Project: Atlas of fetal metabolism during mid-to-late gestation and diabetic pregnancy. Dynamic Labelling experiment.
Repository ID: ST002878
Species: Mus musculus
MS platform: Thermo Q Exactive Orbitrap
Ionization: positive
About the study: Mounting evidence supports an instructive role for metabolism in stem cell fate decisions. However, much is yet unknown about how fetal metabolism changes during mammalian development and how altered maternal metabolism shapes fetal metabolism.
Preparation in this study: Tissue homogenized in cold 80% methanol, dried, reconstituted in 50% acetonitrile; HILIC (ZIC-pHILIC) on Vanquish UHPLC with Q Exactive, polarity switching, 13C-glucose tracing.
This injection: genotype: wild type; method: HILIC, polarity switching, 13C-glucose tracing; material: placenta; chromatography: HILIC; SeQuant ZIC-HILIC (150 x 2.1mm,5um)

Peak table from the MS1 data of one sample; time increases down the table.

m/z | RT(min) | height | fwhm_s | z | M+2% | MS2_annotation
195.138 | 1.92 | 1.1e5 | 9 | - | - |
169.086 | 1.92 | 9.6e4 | 9 | - | - |
496.339 | 1.97 | 2.5e7 | 12 | 1 | 5 | LPC 16:0, C24H50NO7P [M+H]+
370.294 | 1.97 | 2.9e6 | 9 | - | - |
518.321 | 1.97 | 2.3e6 | 12 | - | - |
172.133 | 1.97 | 1.7e6 | 12 | 1 | - |
442.352 | 1.97 | 8.9e5 | 9 | - | - |
155.106 | 1.97 | 7.7e5 | 12 | - | - |
396.310 | 1.97 | 7.5e5 | 12 | - | - |
444.368 | 1.97 | 7.4e5 | 9 | - | - |
347.221 | 1.97 | 6.4e5 | 9 | - | - |
440.336 | 1.97 | 6.1e5 | 9 | - | - |
104.107 | 1.97 | 4.3e5 | 12 | - | - |
173.117 | 1.97 | 2.9e5 | 9 | - | - |
217.154 | 1.97 | 1.9e5 | 9 | - | - |
198.149 | 1.97 | 1.6e5 | 12 | - | - |
269.128 | 1.97 | 1.6e5 | 9 | - | - |
120.081 | 1.97 | 1.5e5 | 13 | - | - |
137.096 | 1.97 | 1.2e5 | 12 | - | - |
647.457 | 1.97 | 1.2e5 | 30 | 1 | - |
85.028 | 1.97 | 1.0e5 | 13 | - | - |
412.305 | 2.02 | 3.2e5 | 9 | - | - |
158.117 | 2.02 | 1.6e5 | 13 | - | - |
135.101 | 2.02 | 1.4e5 | 9 | - | - |
239.138 | 2.02 | 1.2e5 | 149 | - | - | C12H19N2O3+
166.086 | 2.02 | 1.2e5 | 9 | - | - |
227.127 | 2.02 | 9.9e4 | 13 | - | - |
141.091 | 2.02 | 9.8e4 | 13 | - | - |
184.133 | 2.07 | 5.6e6 | 10 | - | - |
170.117 | 2.07 | 2.5e6 | 13 | - | - |
156.138 | 2.07 | 1.1e6 | 13 | - | - |
192.159 | 2.07 | 9.6e5 | 10 | - | - |
142.123 | 2.07 | 7.4e5 | 13 | - | - |
121.101 | 2.07 | 4.9e5 | 13 | - | - |
188.128 | 2.07 | 4.1e5 | 16 | - | - |
139.112 | 2.07 | 4.0e5 | 13 | - | - |
328.247 | 2.07 | 3.9e5 | 9 | - | - |
190.050 | 2.07 | 3.7e5 | 10 | - | - |
203.139 | 2.07 | 3.6e5 | 9 | - | - |
167.106 | 2.07 | 2.1e5 | 13 | - | - |
